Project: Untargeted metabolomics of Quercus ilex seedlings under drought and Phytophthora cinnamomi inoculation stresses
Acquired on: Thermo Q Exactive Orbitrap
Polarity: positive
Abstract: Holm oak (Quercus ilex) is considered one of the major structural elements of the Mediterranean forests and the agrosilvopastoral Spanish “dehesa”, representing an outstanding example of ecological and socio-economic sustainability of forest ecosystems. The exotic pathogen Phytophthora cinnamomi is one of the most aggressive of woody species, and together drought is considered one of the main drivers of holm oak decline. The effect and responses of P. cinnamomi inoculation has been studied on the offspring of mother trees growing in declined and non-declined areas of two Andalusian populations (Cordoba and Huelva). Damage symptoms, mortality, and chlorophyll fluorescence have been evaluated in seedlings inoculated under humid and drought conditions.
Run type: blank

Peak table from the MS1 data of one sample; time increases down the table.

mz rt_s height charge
209.1537 540 4.1e5 -
331.1875 540 7.9e5 1
299.1614 540 6.3e5 -
309.2054 540 6.2e5 -
115.0387 540 2.6e5 -
221.1170 540 2.6e5 -
259.1300 540 4.6e5 -
294.2060 540 2.6e5 -
109.0646 540 2.3e5 -
283.1876 541 2.6e5 -
241.1769 541 7.4e5 -
267.1563 541 5.0e5 -
116.9822 542 6.9e5 -
152.0077 542 3.5e5 -
319.2240 542 2.3e5 -
149.0066 542 7.6e5 -
116.9815 542 7.2e5 -
183.0621 542 1.9e5 -
398.3106 543 2.7e5 -
367.2451 543 2.4e5 -
163.1325 543 2.1e5 -
275.1163 544 3.1e5 -
193.1586 544 2.3e5 -
261.1371 544 2.2e5 -
225.1456 544 1.0e6 -
203.1640 544 2.6e5 -
153.0544 544 2.6e5 -
249.1821 545 1.1e6 1
452.8696 545 6.6e5 -
149.0063 545 6.5e5 -
454.8665 545 6.4e5 -
223.1663 545 4.6e5 -
450.8725 545 4.0e5 -
152.0082 545 3.4e5 -
197.1536 545 1.9e5 -
456.8633 546 2.3e5 -
247.0119 546 1.9e5 -
169.0828 546 2.1e5 -
241.1769 547 7.5e5 -
281.1721 547 2.8e5 -
